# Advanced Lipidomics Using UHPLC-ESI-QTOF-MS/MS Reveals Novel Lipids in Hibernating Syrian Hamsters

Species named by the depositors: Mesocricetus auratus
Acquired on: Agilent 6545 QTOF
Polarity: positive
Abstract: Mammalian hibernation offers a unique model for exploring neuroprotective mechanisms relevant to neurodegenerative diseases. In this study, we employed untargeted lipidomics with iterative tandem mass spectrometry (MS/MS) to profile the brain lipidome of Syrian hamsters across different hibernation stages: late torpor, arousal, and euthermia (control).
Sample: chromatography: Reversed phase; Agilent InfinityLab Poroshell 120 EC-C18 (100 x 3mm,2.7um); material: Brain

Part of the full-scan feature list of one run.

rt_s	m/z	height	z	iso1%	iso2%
724	871.698	6.5e2	-	-	-
724	627.568	5.2e2	-	-	-
724	743.617	4.8e2	-	-	-
724	568.544	4.7e2	-	-	-
725	790.686	1.7e3	-	-	-
725	593.598	1.7e3	-	-	-
725	833.701	1.4e3	-	-	-
725	846.621	1.3e3	1	60	-
725	872.638	7.2e2	-	-	-
725	665.620	6.8e2	-	-	-
725	608.608	6.6e2	-	-	-
725	664.588	6.2e2	-	-	-
727	827.699	2.0e3	-	-	-
727	855.705	1.3e3	-	-	-
727	599.460	1.2e3	-	-	-
727	873.650	7.5e2	-	-	-
727	597.581	4.9e2	-	-	-
727	768.664	4.3e2	-	-	-
728	443.305	1.6e3	-	-	-
728	613.476	1.3e3	-	-	-
728	538.397	5.9e2	-	-	-
728	753.635	4.4e2	-	-	-
728	683.593	4.4e2	-	-	-
728	325.228	4.3e2	-	-	-
730	822.677	1.8e3	-	-	-
730	856.679	1.2e3	-	-	-
730	826.699	8.9e2	-	-	-
731	839.708	9.9e2	-	-	-
731	671.558	9.0e2	-	-	-
731	666.604	7.2e2	-	-	-
731	599.574	6.1e2	-	-	-
731	868.603	6.1e2	1	68	-
731	667.605	5.5e2	-	-	-
731	657.611	4.5e2	-	-	-
733	603.533	1.7e3	-	-	-
733	776.652	1.1e3	1	52	-
733	797.696	4.9e2	-	-	-
734	656.587	8.5e2	-	-	-
734	824.650	6.8e2	-	-	-
734	629.550	5.7e2	-	-	-
734	784.665	5.2e2	-	-	-
734	653.642	5.0e2	-	-	-
734	669.577	4.7e2	-	-	-
735	790.676	1.6e3	1	53	-
735	772.621	1.5e3	-	-	-
735	857.720	1.3e3	-	-	-
735	842.709	1.3e3	-	-	-
735	697.610	1.0e3	-	-	-
735	841.718	7.5e2	-	-	-
735	755.646	4.5e2	-	-	-
737	1114.853	9.2e2	-	-	-
737	810.701	6.2e2	-	-	-
738	928.747	6.5e2	1	63	-
738	892.676	5.0e2	-	-	-
738	679.632	4.5e2	-	-	-
738	729.617	4.3e2	-	-	-
738	672.627	1.6e3	1	41	-
738	902.732	1.5e3	1	56	-
738	589.530	1.2e3	1	46	-
738	818.662	1.1e3	1	53	-
738	724.659	6.9e2	-	-	-
738	809.699	6.8e2	-	-	-
738	867.663	6.7e2	-	-	-
738	848.695	6.6e2	-	-	-
738	739.637	6.2e2	-	-	-
738	863.656	5.2e2	-	-	-
739	682.681	1.0e3	1	39	-
739	826.710	6.1e2	-	-	-
740	1054.296	1.9e3	-	-	-
740	1006.783	1.7e3	1	80	39
740	1064.836	1.7e3	1	81	-
740	1028.768	6.7e2	-	-	-
740	625.616	5.4e2	-	-	-
741	982.782	9.5e2	-	-	-
741	684.625	8.4e2	-	-	-
741	1032.798	7.6e2	1	56	-
741	1091.854	5.9e2	-	-	-
741	690.634	5.6e2	-	-	-
741	662.643	4.9e2	-	-	-
741	695.683	2.0e3	-	-	-
741	956.767	9.3e2	1	51	-
741	636.633	8.4e2	-	-	-
741	568.562	8.2e2	-	-	-
741	726.708	7.3e2	1	59	-
741	658.609	6.0e2	-	-	-
741	825.711	5.2e2	-	-	-
741	752.721	4.6e2	-	-	-
741	671.628	4.2e2	-	-	-
742	866.706	8.6e2	-	-	-
742	1040.834	8.2e2	-	-	-
742	1066.848	7.1e2	1	65	-
742	698.664	4.6e2	-	-	-
742	1072.842	8.0e2	-	-	-
742	151.096	6.4e2	-	-	-
742	384.362	4.4e2	-	-	-
742	724.689	4.3e2	-	-	-
742	831.604	4.3e2	-	-	-
742	367.334	6.5e2	-	-	-
742	937.740	6.4e2	1	76	-
743	878.704	1.2e3	1	51	-
